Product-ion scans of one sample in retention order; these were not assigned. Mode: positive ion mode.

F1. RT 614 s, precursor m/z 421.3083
Mass	Relative intensity %
421.308	100
419.325	3
377.271	3
368.325	3
368.275	3
366.245	12
365.246	19
351.298	3
347.183	3
309.185	6
302.250	3
291.262	3
284.299	3
283.060	3
269.018	4
264.273	4
261.264	3
254.123	3
221.065	4
203.132	3
201.123	4
178.088	3
167.144	3
160.970	3
158.143	3
149.026	6
147.145	4
140.987	3

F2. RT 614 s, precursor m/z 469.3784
Mass	Relative intensity %
469.384	100
467.349	7
467.334	5
466.531	6
427.289	6
426.246	6
404.309	7
383.283	5
366.062	6
305.813	6
298.134	6
288.168	6
287.170	8
240.153	5
233.075	5
227.198	5
205.120	5
199.026	6
187.087	6
183.155	6
178.162	6
165.084	6
164.088	6
151.150	6
131.162	7
130.980	5
128.071	6
95.094	9

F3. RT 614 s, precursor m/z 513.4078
Mass	Relative intensity %
513.411	100
510.265	7
471.790	6
470.376	6
470.322	7
469.387	6
458.240	6
453.359	6
442.104	6
345.115	7
337.797	8
328.239	6
326.823	5
325.811	10
325.126	8
318.787	9
316.793	6
290.833	7
289.175	7
287.170	8
270.164	9
255.113	6
225.120	6
203.146	6
188.921	7
163.916	5
145.944	6
98.984	6

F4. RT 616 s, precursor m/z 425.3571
Mass	Relative intensity %
425.358	100
423.384	6
422.421	5
422.327	6
379.161	7
356.237	5
322.786	5
305.371	5
301.283	5
287.212	7
271.211	6
262.258	5
243.107	6
204.114	6
203.110	5
200.198	6
173.133	5
159.078	5
155.034	6
153.060	8
133.102	6
131.083	6
122.102	5
110.101	6
105.032	5
98.986	6
95.080	7
83.087	5

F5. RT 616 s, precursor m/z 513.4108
Mass	Relative intensity %
513.410	100
469.373	12
457.374	5
441.252	8
426.800	13
408.793	6
381.825	5
359.818	5
349.273	5
347.260	6
336.801	6
327.231	7
318.790	8
311.284	6
291.809	6
287.172	9
274.270	7
262.831	5
258.272	9
256.262	6
251.162	5
228.233	5
217.078	6
205.949	5
180.168	5
149.027	6
148.123	5
98.098	5

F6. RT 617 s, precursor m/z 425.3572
Mass	Relative intensity %
425.361	100
383.181	8
380.280	9
377.255	8
373.270	9
365.127	10
365.074	11
346.846	10
334.326	8
310.212	8
285.218	9
271.122	8
263.092	8
238.161	10
237.113	9
232.117	9
229.114	9
193.020	8
186.979	10
184.984	11
179.140	9
170.995	8
158.967	11
155.069	8
155.046	8
151.111	8
135.119	12
120.077	8

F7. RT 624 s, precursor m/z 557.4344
Mass	Relative intensity %
557.437	100
555.469	15
530.616	10
513.438	12
437.307	11
434.377	10
426.074	12
391.338	12
331.266	10
330.149	15
328.238	10
290.147	11
289.974	10
284.289	18
231.083	11
221.118	10
219.109	10
208.095	12
181.945	13
177.026	11
175.016	11
171.117	11
166.107	13
153.009	10
126.061	12
113.073	11
111.067	10
102.091	10

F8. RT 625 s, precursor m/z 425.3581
Mass	Relative intensity %
425.358	100
423.313	14
423.212	10
409.426	10
379.146	8
361.165	8
341.319	9
316.132	9
300.208	8
235.122	8
226.046	9
202.134	8
199.002	10
196.067	8
191.004	9
185.046	9
183.050	9
181.067	16
175.003	8
160.985	12
156.973	8
155.036	9
149.105	11
140.990	8
133.047	9
127.977	8
103.052	8
97.105	11

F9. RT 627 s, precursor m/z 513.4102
Mass	Relative intensity %
513.411	100
511.240	8
510.467	8
470.390	21
441.361	7
382.810	7
381.796	12
349.234	7
343.219	7
336.790	7
319.840	6
307.822	8
306.143	7
303.828	10
289.796	8
287.182	7
284.326	7
283.257	11
280.152	7
275.820	10
274.840	6
259.174	7
232.924	8
210.880	7
209.051	7
190.894	6
181.955	8
104.973	8

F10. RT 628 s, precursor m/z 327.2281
Mass	Relative intensity %
327.227	100
325.215	8
284.111	6
261.891	6
251.910	5
243.883	8
239.873	6
235.894	8
230.873	11
228.895	10
220.870	11
218.880	9
216.887	7
215.888	7
209.128	6
204.869	5
203.861	5
187.109	5
184.022	6
179.116	5
172.094	5
162.132	5
149.129	6
146.103	6
144.144	6
117.956	6
115.966	6
104.126	5

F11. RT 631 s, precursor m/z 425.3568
Mass	Relative intensity %
425.357	100
395.287	8
273.057	9
261.107	9
252.065	9
239.175	9
218.052	8
205.007	8
203.084	9
199.021	8
190.999	8
183.145	8
180.985	8
176.982	15
174.990	18
173.012	8
172.991	14
170.995	12
168.986	8
167.036	8
162.985	8
145.096	8
145.024	9
141.990	8
135.121	8
132.999	12
122.074	10
101.072	8

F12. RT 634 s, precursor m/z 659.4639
Mass	Relative intensity %
659.465	100
657.493	9
657.416	9
617.426	11
550.483	12
495.263	11
491.265	10
488.413	9
455.173	9
428.762	11
373.208	10
344.237	9
327.238	10
325.212	9
315.239	9
300.153	9
292.257	12
291.231	9
283.974	9
281.181	12
281.111	10
249.267	9
211.137	12
191.104	9
190.894	10
158.964	8
134.983	10
115.070	10

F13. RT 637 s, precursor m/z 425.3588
Mass	Relative intensity %
425.357	100
423.444	11
412.356	10
393.149	10
361.200	16
341.196	9
313.297	10
293.121	9
288.207	10
283.121	11
215.037	11
212.143	11
210.237	9
201.019	15
195.070	20
187.007	15
186.018	10
185.003	19
181.052	12
179.002	11
174.993	10
156.984	10
143.001	15
137.134	10
130.996	15
128.962	11
116.985	17
116.969	10

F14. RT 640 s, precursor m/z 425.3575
Mass	Relative intensity %
425.358	100
423.317	13
359.205	13
341.199	16
279.906	13
257.096	21
213.041	16
193.089	12
192.994	14
191.010	15
189.005	27
187.031	13
186.981	18
185.012	34
176.987	26
174.992	17
173.995	23
172.992	18
170.992	27
169.021	13
160.994	18
158.996	37
157.026	17
156.981	16
155.018	16
145.015	12
119.088	12
116.972	14

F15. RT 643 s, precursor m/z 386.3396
Mass	Relative intensity %
386.340	100
384.220	12
381.138	11
370.312	14
357.184	10
339.350	11
329.315	11
323.326	12
313.214	12
305.028	12
304.306	11
295.064	10
281.041	11
279.049	10
269.277	11
269.160	10
265.047	10
265.021	10
236.147	10
227.052	11
221.039	12
184.155	10
159.998	12
156.926	11
117.957	10
116.973	12
115.966	11
72.019	13

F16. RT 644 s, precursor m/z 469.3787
Mass	Relative intensity %
469.382	100
467.408	7
467.314	4
366.877	4
357.206	4
342.178	5
338.194	6
323.762	4
269.104	5
243.169	4
239.227	4
237.114	4
233.088	4
219.031	7
217.035	4
213.036	8
200.031	4
185.006	15
172.989	4
155.041	4
151.119	5
133.004	5
128.069	5
126.097	4
120.156	5
113.132	4
104.974	4
103.044	4

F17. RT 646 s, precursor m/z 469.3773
Mass	Relative intensity %
469.383	100
421.244	5
411.153	6
409.173	6
377.260	5
361.189	5
357.864	6
339.184	6
337.153	6
326.953	6
309.124	5
291.081	7
289.180	5
288.170	7
287.173	28
244.066	5
242.002	5
227.037	5
211.147	7
198.997	5
189.009	5
187.012	5
180.999	5
174.990	5
173.016	6
166.939	5
165.016	5
156.977	6

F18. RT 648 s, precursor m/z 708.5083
Mass	Relative intensity %
705.520	14
705.470	14
667.563	12
665.459	12
664.462	39
663.454	70
609.371	14
608.387	55
607.387	99
553.338	19
552.335	28
551.328	100
497.283	15
496.273	14
495.266	92
440.210	14
439.060	12
427.161	13
373.188	12
300.904	11
291.233	12
279.238	11
246.925	11
245.067	11
206.878	10
181.875	11
169.049	12
121.061	12

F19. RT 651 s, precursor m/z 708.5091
Mass	Relative intensity %
706.466	20
705.786	14
705.492	22
665.449	12
664.567	11
664.453	36
663.449	67
609.390	16
608.388	42
607.390	100
554.340	12
553.340	16
552.325	65
551.331	74
497.264	14
496.264	34
495.265	93
473.160	15
439.205	26
391.204	12
327.230	17
301.138	11
262.165	12
205.110	13
203.172	11
121.070	12
98.984	15
87.060	11

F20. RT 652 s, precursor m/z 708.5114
Mass	Relative intensity %
706.230	9
705.498	9
665.463	13
664.456	21
663.453	82
609.387	15
608.390	55
607.390	46
552.411	11
552.332	49
551.450	9
551.326	100
497.276	10
496.265	11
495.467	11
495.264	81
469.362	11
440.204	19
439.201	21
334.977	9
329.255	10
267.883	10
219.034	9
204.995	9
191.136	11
165.097	11
149.098	9
120.967	9

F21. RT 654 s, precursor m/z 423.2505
Mass	Relative intensity %
421.233	31
352.678	38
343.197	23
341.198	27
267.092	41
203.018	23
201.021	31
198.999	30
189.006	36
187.009	28
186.988	27
185.011	100
184.985	49
183.047	24
181.049	25
181.027	26
177.007	43
175.995	36
174.988	91
173.013	57
170.993	69
158.997	42
145.014	44
140.007	28
131.000	27
116.987	37
115.966	23
105.035	23

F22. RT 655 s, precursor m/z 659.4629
Mass	Relative intensity %
659.463	100
657.521	7
607.389	14
551.328	16
549.457	5
495.262	32
483.226	5
439.201	15
419.253	9
401.242	5
360.347	6
359.306	5
355.271	5
345.992	6
327.090	5
322.248	7
249.142	5
225.130	5
210.182	6
205.109	5
195.111	5
193.197	5
179.116	5
175.003	5
147.083	5
139.160	7
129.054	5
74.035	6

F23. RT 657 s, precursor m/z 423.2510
Mass	Relative intensity %
421.227	48
361.205	43
352.674	54
341.195	41
335.147	35
321.147	100
245.079	33
221.053	33
211.021	52
201.023	39
199.023	60
198.997	46
193.055	35
191.003	40
189.003	39
185.042	33
185.008	68
176.985	45
174.989	89
173.012	57
170.993	82
160.994	42
158.993	63
152.995	40
146.982	51
143.000	44
140.002	35
130.999	34

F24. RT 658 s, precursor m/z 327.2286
Mass	Relative intensity %
327.229	100
263.889	11
261.894	8
253.908	11
251.909	11
246.881	11
245.881	10
244.887	9
243.883	12
240.873	14
238.881	12
235.894	9
234.893	8
233.900	12
232.865	11
230.868	12
228.898	7
220.867	18
217.887	15
215.891	24
210.884	13
202.869	7
192.871	16
126.969	9
118.964	8
117.959	9
116.973	19
115.966	18

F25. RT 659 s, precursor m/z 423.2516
Mass	Relative intensity %
421.237	43
359.204	28
353.174	26
352.681	40
343.193	28
341.197	32
321.144	27
267.096	24
241.076	24
225.045	24
219.053	24
201.040	26
199.025	30
195.065	40
189.006	100
187.025	60
185.010	50
184.986	52
181.051	27
174.989	30
173.005	37
170.996	66
160.989	41
158.996	23
152.995	29
143.003	30
116.991	26
116.974	36

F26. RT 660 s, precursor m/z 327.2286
Mass	Relative intensity %
327.231	100
325.213	10
261.895	10
256.887	8
253.905	12
251.913	8
243.884	20
240.872	9
238.878	11
235.895	11
233.901	21
233.874	11
230.891	9
230.868	23
228.893	11
222.870	10
220.868	24
217.888	12
215.889	19
212.880	11
210.882	17
202.867	9
193.870	15
192.873	15
133.973	9
118.967	10
116.973	9
115.965	17

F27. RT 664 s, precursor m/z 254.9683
Mass	Relative intensity %
233.902	16
231.951	15
227.144	17
210.139	15
202.875	20
186.132	17
186.002	19
185.006	18
177.124	19
147.119	19
146.967	17
141.070	16
139.094	16
131.995	17
131.961	19
128.966	16
127.074	19
123.078	17
121.953	20
120.086	17
118.967	15
117.958	100
116.983	21
115.965	67
107.086	15
106.923	17
102.093	16
80.050	16

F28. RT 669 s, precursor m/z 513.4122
Mass	Relative intensity %
513.411	100
511.432	8
510.427	8
467.022	8
453.781	12
381.787	8
373.183	9
363.792	15
352.269	8
349.245	9
344.234	10
343.219	11
339.358	10
327.227	18
323.169	9
300.108	8
287.176	8
283.264	11
257.278	12
228.119	9
200.045	8
200.026	8
190.897	9
174.990	8
164.998	10
152.891	8
123.115	8
103.094	8

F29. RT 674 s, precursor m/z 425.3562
Mass	Relative intensity %
425.359	100
359.206	16
343.194	19
342.201	16
341.198	18
271.121	16
201.021	15
199.026	35
191.016	15
189.006	14
187.008	20
186.984	15
185.011	35
184.986	28
177.010	20
176.987	19
174.993	22
173.008	28
171.034	14
170.996	47
160.990	19
158.996	31
155.038	29
155.021	14
147.010	15
145.016	24
144.004	18
116.972	18

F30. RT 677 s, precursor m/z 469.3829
Mass	Relative intensity %
469.385	100
466.314	7
429.322	7
382.238	7
341.173	18
339.184	7
283.955	7
255.085	7
249.070	6
229.063	7
225.044	6
203.105	6
203.039	7
200.777	7
190.011	7
185.010	17
184.981	6
183.051	7
176.986	6
174.991	6
170.998	6
165.982	6
161.996	6
160.996	7
159.978	6
141.000	7
123.045	6
90.976	6

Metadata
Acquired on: maXis
Study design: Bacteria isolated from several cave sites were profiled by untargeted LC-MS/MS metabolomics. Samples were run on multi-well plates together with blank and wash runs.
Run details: run type: blank
Project: Cave Bacteria Metabolic Profiling
Tags: Cave Bacteria
